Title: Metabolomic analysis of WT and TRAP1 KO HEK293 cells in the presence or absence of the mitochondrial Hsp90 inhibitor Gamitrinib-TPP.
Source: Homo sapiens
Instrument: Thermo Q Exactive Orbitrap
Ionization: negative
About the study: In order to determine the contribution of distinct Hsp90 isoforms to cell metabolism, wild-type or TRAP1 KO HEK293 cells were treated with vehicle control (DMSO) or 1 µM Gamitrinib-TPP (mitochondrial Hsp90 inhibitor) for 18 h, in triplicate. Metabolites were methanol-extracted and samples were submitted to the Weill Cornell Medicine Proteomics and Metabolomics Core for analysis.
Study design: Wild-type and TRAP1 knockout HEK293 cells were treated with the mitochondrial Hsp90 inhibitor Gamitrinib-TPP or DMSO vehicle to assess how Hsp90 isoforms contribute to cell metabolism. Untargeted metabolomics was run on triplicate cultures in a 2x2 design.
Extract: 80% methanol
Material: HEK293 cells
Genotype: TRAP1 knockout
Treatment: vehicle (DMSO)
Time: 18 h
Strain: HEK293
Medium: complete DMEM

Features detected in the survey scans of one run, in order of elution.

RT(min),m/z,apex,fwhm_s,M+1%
4.31,436.056,2.6e4,25,-
4.33,356.048,3.6e4,26,-
4.33,155.010,3.2e4,10,-
4.35,150.056,1.9e5,12,-
4.35,391.005,4.8e4,28,-
4.37,204.043,1.3e5,22,-
4.37,457.034,8.5e4,26,-
4.37,206.040,5.2e4,21,-
4.37,165.056,3.5e4,22,-
4.39,375.031,1.3e5,26,23
4.39,250.070,4.1e4,21,-
4.39,438.027,2.8e4,26,-
4.42,435.052,1.0e5,25,-
4.42,281.108,2.6e4,29,-
4.42,152.072,2.6e4,69,-
4.42,413.004,2.4e4,21,-
4.44,411.008,5.0e4,25,-
4.44,138.056,4.0e4,41,-
4.46,232.925,1.0e5,7,-
4.46,127.999,2.3e4,27,-
4.50,371.060,1.4e5,30,20
4.50,166.051,1.2e5,26,-
4.53,162.031,3.5e4,100,-
4.53,137.011,2.6e4,28,-
4.55,148.052,3.1e4,109,-
4.55,155.010,2.8e4,27,-
4.55,172.999,2.8e4,19,-
4.55,130.041,2.7e4,12,-
4.55,133.041,2.6e4,98,-
4.57,91.030,8.0e4,40,-
4.57,149.047,4.1e4,50,-
4.57,122.036,3.3e4,121,-
4.57,149.061,2.4e4,21,-
4.59,135.045,8.2e4,12,-
4.61,141.012,4.7e4,29,-
4.64,197.043,1.0e5,23,-
4.64,172.098,4.0e4,28,-
4.75,141.012,5.4e4,31,-
4.75,152.010,3.5e4,135,-
4.75,121.944,3.4e4,158,-
